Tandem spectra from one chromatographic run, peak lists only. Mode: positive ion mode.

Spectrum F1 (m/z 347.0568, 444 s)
TOP (50-100%): 131.050 | HIGH (15-50%): 163.038 | MID (4-15%): 103.055 132.052 135.042 164.043 181.007

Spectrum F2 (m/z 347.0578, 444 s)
TOP (50-100%): 131.049 | HIGH (15-50%): 163.039 | MID (4-15%): 103.056 132.051 181.005

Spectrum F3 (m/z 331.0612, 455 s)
TOP (50-100%): 131.049 | HIGH (15-50%): 103.054 | MID (4-15%): 91.052 132.056 | LOW (0-4%): 81.069 93.069 123.114 135.048

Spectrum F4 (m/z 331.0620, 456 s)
TOP (50-100%): 131.049 | MID (4-15%): 103.055 121.102 132.054 | LOW (0-4%): 104.057 131.106 245.044

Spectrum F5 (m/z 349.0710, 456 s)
TOP (50-100%): 131.050 | HIGH (15-50%): 103.054 | MID (4-15%): 93.065 99.043 102.031 121.061 132.054 137.090 162.094 186.084 214.168 269.191 315.018

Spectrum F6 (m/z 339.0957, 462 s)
TOP (50-100%): 177.055 | HIGH (15-50%): 81.068 95.089 107.084 109.101 133.100 135.116 145.030 149.132 178.058 | MID (4-15%): 97.072 119.083 121.101 123.082 123.120 127.111 145.099 147.121

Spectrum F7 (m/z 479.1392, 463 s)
TOP (50-100%): 317.102 | HIGH (15-50%): 197.046 318.106 | MID (4-15%): 197.120 319.107 | LOW (0-4%): 147.048 163.044 198.048

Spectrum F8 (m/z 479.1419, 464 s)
TOP (50-100%): 317.101 | HIGH (15-50%): 197.043 318.106 | LOW (0-4%): 163.040 198.051

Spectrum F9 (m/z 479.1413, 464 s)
TOP (50-100%): 317.102 | HIGH (15-50%): 197.046 318.101 | MID (4-15%): 198.047 | LOW (0-4%): 319.106

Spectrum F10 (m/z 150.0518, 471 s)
TOP (50-100%): 77.038 91.053 | HIGH (15-50%): 93.069 103.055 | MID (4-15%): 65.037 78.041 81.037 95.055 96.048 105.045 105.074 121.064 131.048 134.084

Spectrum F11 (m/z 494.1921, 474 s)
TOP (50-100%): 121.065 131.050 149.061 | HIGH (15-50%): 103.055 150.062 279.106 | MID (4-15%): 93.071 104.060 119.055 122.066 132.053 145.061 149.119 280.104 297.116 | LOW (0-4%): 81.066 173.050 280.158

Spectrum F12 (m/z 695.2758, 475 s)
TOP (50-100%): 167.032 177.054 291.087 | HIGH (15-50%): 97.029 168.036 207.139 292.089 309.096 | MID (4-15%): 113.055 125.058 178.056 208.138 227.076 245.078 273.082 293.100 309.177 310.098

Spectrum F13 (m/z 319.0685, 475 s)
TOP (50-100%): 183.028 | HIGH (15-50%): 163.038 168.008 | MID (4-15%): 81.071 95.092 105.070 107.080 117.071 123.043 131.083 159.119 164.045 169.016 177.055 184.031 185.137 197.126 201.150

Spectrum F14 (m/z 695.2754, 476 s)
TOP (50-100%): 167.033 177.054 291.086 | HIGH (15-50%): 97.029 207.138 292.090 309.098 | MID (4-15%): 168.035 178.057 245.076 273.075 310.095 311.091 | LOW (0-4%): 149.096 293.082

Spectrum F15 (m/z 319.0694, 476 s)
TOP (50-100%): 183.029 | HIGH (15-50%): 163.039 | MID (4-15%): 81.070 99.008 109.102 119.084 135.124 142.066 146.063 147.119 168.004 171.128 173.128 182.113 184.032 187.107 205.150 209.047

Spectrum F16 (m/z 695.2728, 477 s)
TOP (50-100%): 167.034 177.054 291.088 | HIGH (15-50%): 97.029 207.138 292.088 309.096 | MID (4-15%): 168.038 178.057 225.145 245.080 273.071 310.100 | LOW (0-4%): 208.134

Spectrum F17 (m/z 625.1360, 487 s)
TOP (50-100%): 177.054 287.054 | MID (4-15%): 288.062 321.095 339.097 | LOW (0-4%): 85.045 145.038 178.060 537.688

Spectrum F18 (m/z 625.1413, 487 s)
TOP (50-100%): 287.054 | HIGH (15-50%): 177.055 | MID (4-15%): 178.057 288.060 | LOW (0-4%): 145.974 289.055 339.115

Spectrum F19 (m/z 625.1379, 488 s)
TOP (50-100%): 177.054 287.053 | HIGH (15-50%): 288.057 | MID (4-15%): 178.059 321.087 339.111 | LOW (0-4%): 287.157

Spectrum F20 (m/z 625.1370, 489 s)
TOP (50-100%): 287.055 | HIGH (15-50%): 177.054 288.060 | MID (4-15%): 145.030 178.056 289.062 321.094 339.109 | LOW (0-4%): 339.179 340.107

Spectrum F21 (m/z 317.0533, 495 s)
TOP (50-100%): 302.043 | HIGH (15-50%): 303.039 | MID (4-15%): 77.043 93.068 145.103 157.088 159.131 213.129 258.052 274.044

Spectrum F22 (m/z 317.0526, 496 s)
TOP (50-100%): 302.040 | HIGH (15-50%): 303.046 | MID (4-15%): 271.153 274.049 287.057 | LOW (0-4%): 93.070 133.062 215.130

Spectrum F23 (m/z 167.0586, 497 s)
TOP (50-100%): 77.039 91.055 93.070 | MID (4-15%): 65.037 67.049 78.044 79.055 81.036 95.048 96.052 103.056 105.045 111.079 119.071 121.063 121.090 131.042 149.055

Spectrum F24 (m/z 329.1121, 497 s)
TOP (50-100%): 121.065 167.069 | HIGH (15-50%): 91.055 93.070 149.061 | MID (4-15%): 69.035 77.036 81.034 85.028 94.076 95.089 97.031 97.104 122.067 131.050 168.077 183.083 187.070

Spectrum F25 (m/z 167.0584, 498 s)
TOP (50-100%): 77.038 91.054 93.070 | HIGH (15-50%): 81.034 | MID (4-15%): 65.037 78.044 79.056 92.059 95.049 103.054 105.044 121.065 | LOW (0-4%): 122.066

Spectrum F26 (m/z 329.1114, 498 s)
TOP (50-100%): 121.065 167.071 | HIGH (15-50%): 93.070 149.060 | MID (4-15%): 69.033 77.037 81.033 85.028 91.055 122.067 139.075 150.065 168.075 | LOW (0-4%): 94.073 109.030 111.079 127.038

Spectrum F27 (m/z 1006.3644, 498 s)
TOP (50-100%): 167.071 329.124 | HIGH (15-50%): 330.129 | MID (4-15%): 149.059 168.071 297.112 495.178 512.213 | LOW (0-4%): 331.125

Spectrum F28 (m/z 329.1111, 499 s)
TOP (50-100%): 121.065 149.060 167.070 | HIGH (15-50%): 93.070 | MID (4-15%): 69.035 85.029 91.055 95.086 122.067 150.065 168.074 | LOW (0-4%): 81.033 94.074 97.063 111.080 131.048 139.072

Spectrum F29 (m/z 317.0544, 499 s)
TOP (50-100%): 302.042 | MID (4-15%): 303.047

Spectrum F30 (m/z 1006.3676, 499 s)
TOP (50-100%): 329.123 | HIGH (15-50%): 167.071 | MID (4-15%): 168.073 330.128 512.217 | LOW (0-4%): 149.060 297.108 495.180

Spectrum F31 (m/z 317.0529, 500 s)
TOP (50-100%): 302.043 | MID (4-15%): 168.004 303.042

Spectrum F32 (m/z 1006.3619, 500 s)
TOP (50-100%): 329.124 | HIGH (15-50%): 167.071 330.127 | MID (4-15%): 168.073 297.110 495.185 512.209 | LOW (0-4%): 149.060

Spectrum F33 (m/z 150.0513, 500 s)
TOP (50-100%): 77.039 91.054 | HIGH (15-50%): 93.070 121.066 131.049 | MID (4-15%): 65.040 78.045 79.052 81.033 92.058 95.048 103.054 105.045 134.038

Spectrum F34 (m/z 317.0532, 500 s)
TOP (50-100%): 302.042 | HIGH (15-50%): 303.047 | LOW (0-4%): 168.008

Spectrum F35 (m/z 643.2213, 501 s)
TOP (50-100%): 149.059 167.070 | MID (4-15%): 121.064 150.063 168.075 311.112

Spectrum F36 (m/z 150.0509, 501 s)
TOP (50-100%): 77.038 91.054 | HIGH (15-50%): 93.070 121.064 131.048 | MID (4-15%): 65.039 78.045 79.053 81.033 92.060 95.054 103.053 105.044 134.036

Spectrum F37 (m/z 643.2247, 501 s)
TOP (50-100%): 149.060 167.070 | MID (4-15%): 121.064 150.063 168.071 311.109

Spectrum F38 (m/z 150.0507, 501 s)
TOP (50-100%): 77.038 91.055 | HIGH (15-50%): 78.046 93.070 121.067 131.050 134.035 | MID (4-15%): 65.039 79.054 81.032 92.056 95.051 103.053 105.045 | LOW (0-4%): 147.045

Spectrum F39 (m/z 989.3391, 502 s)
TOP (50-100%): 167.070 329.122 | HIGH (15-50%): 149.059 | MID (4-15%): 168.074 297.113 330.126 491.174 | LOW (0-4%): 311.114

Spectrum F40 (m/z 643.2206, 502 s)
TOP (50-100%): 149.059 167.070 | MID (4-15%): 121.067 150.063 168.074 311.110 | LOW (0-4%): 131.048

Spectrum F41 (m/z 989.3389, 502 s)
TOP (50-100%): 167.071 329.123 | HIGH (15-50%): 149.059 | MID (4-15%): 168.075 297.111 330.126 | LOW (0-4%): 311.112 491.178

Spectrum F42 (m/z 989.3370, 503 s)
TOP (50-100%): 167.071 329.123 | HIGH (15-50%): 149.061 | MID (4-15%): 168.074 297.115 330.127 491.176

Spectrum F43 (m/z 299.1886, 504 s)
TOP (50-100%): 131.049 | HIGH (15-50%): 103.059 121.063 132.054 149.060 | MID (4-15%): 69.068 81.069 91.054 93.071 95.086 109.100 121.097 133.100 143.080 147.112 150.066 199.147 253.192

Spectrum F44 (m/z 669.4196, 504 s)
TOP (50-100%): 299.201 317.212 | HIGH (15-50%): 187.075 231.138 243.138 253.197 271.206 300.201 318.214 335.227 | MID (4-15%): 109.099 143.085 189.089 243.208 254.198 261.139 272.211 281.189

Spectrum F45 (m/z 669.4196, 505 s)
TOP (50-100%): 299.202 317.211 | HIGH (15-50%): 109.102 187.076 243.137 253.194 271.205 300.201 335.219 | MID (4-15%): 95.086 215.138 243.214 261.147 272.209 281.189 287.197 318.214 336.225

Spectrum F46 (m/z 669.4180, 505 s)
TOP (50-100%): 299.200 317.211 | HIGH (15-50%): 253.195 271.206 300.204 318.213 335.224 | MID (4-15%): 109.101 187.075 189.090 215.143 231.139 243.139 243.206 261.149 272.205 281.190 287.198

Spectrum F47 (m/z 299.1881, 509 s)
TOP (50-100%): 143.085 286.050 | HIGH (15-50%): 81.070 91.053 93.069 105.069 107.086 109.100 117.071 119.087 131.081 133.099 145.100 147.114 155.085 173.095 183.114 253.191

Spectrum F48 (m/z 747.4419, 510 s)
TOP (50-100%): 271.206 299.199 331.224 | HIGH (15-50%): 127.109 253.195 272.207 300.202 317.209 359.219 377.231 | MID (4-15%): 109.100 131.086 243.151 254.200 318.214 335.220 360.222 378.233

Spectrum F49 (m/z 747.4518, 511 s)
TOP (50-100%): 271.206 299.202 359.222 377.230 | HIGH (15-50%): 127.111 253.195 300.202 317.212 331.227 | MID (4-15%): 109.104 272.213 289.215 313.221 318.212 332.233 335.220 360.232 378.238

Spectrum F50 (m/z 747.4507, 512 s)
TOP (50-100%): 271.203 299.201 | HIGH (15-50%): 127.112 253.194 300.205 317.213 331.227 359.219 377.234 | MID (4-15%): 131.084 254.203 272.207 318.224 332.224 335.217 341.208 360.223 378.238

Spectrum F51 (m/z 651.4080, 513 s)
TOP (50-100%): 299.200 | HIGH (15-50%): 253.190 271.203 281.190 300.205 317.208 | MID (4-15%): 95.084 109.104 161.131 187.076 193.086 197.139 243.145 243.208 254.193 263.151 318.224 335.221

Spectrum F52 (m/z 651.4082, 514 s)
TOP (50-100%): 299.200 317.211 | HIGH (15-50%): 109.099 243.141 243.205 253.196 271.205 281.189 300.208 | MID (4-15%): 95.086 173.128 187.077 187.150 189.093 261.162 272.214 318.214 335.220

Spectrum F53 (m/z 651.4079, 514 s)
TOP (50-100%): 299.201 | HIGH (15-50%): 253.195 271.205 281.189 300.203 317.213 | MID (4-15%): 95.084 109.102 187.077 231.137 243.138 243.210 261.148 272.208 282.193 287.198 318.211 335.213

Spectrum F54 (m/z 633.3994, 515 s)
TOP (50-100%): 299.200 | HIGH (15-50%): 253.194 271.205 281.190 300.205 317.210 | MID (4-15%): 95.086 109.101 197.132 243.136 243.210 261.149 263.179 269.184 272.210 282.197 287.201 318.213

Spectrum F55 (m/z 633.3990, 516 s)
TOP (50-100%): 299.201 | HIGH (15-50%): 253.195 271.205 281.189 300.205 317.211 | MID (4-15%): 109.102 197.132 215.142 243.139 243.209 261.149 263.177 272.209 282.193 287.203 318.217 | LOW (0-4%): 145.100

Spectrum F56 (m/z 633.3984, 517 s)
TOP (50-100%): 299.200 | HIGH (15-50%): 253.195 271.205 281.190 300.204 317.211 | MID (4-15%): 109.101 197.132 215.144 243.138 243.209 254.197 261.149 263.179 272.209 282.193 318.216 | LOW (0-4%): 145.101

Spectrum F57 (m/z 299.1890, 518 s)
TOP (50-100%): 69.070 81.069 95.086 105.072 107.087 109.101 119.085 121.101 131.085 133.100 143.084 145.101 147.118 187.147 197.135 253.193 | HIGH (15-50%): 91.054 183.114

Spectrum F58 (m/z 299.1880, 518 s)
TOP (50-100%): 69.071 81.070 95.086 105.069 107.085 109.101 131.086 133.100 143.086 145.101 | HIGH (15-50%): 91.055 93.070 119.086 147.118 159.114 183.116 187.152 253.194

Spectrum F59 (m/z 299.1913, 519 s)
TOP (50-100%): 69.070 81.069 105.070 109.101 131.085 145.100 253.195 | HIGH (15-50%): 93.071 95.087 107.086 117.071 121.101 133.102 143.087 147.117 155.085 159.117 197.132

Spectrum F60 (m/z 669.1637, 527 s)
TOP (50-100%): 409.091 427.108 633.162 | HIGH (15-50%): 105.036 137.060 163.038 345.066 355.087 428.103 531.131 579.143 585.136 603.153 615.152 616.139 651.165 669.173 | MID (4-15%): 391.076

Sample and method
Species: Eremophila platythamnos
Acquired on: micrOTOF-Q II
Setting: eremean
Material: leaf extract
Phylogenetic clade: h
Dataset: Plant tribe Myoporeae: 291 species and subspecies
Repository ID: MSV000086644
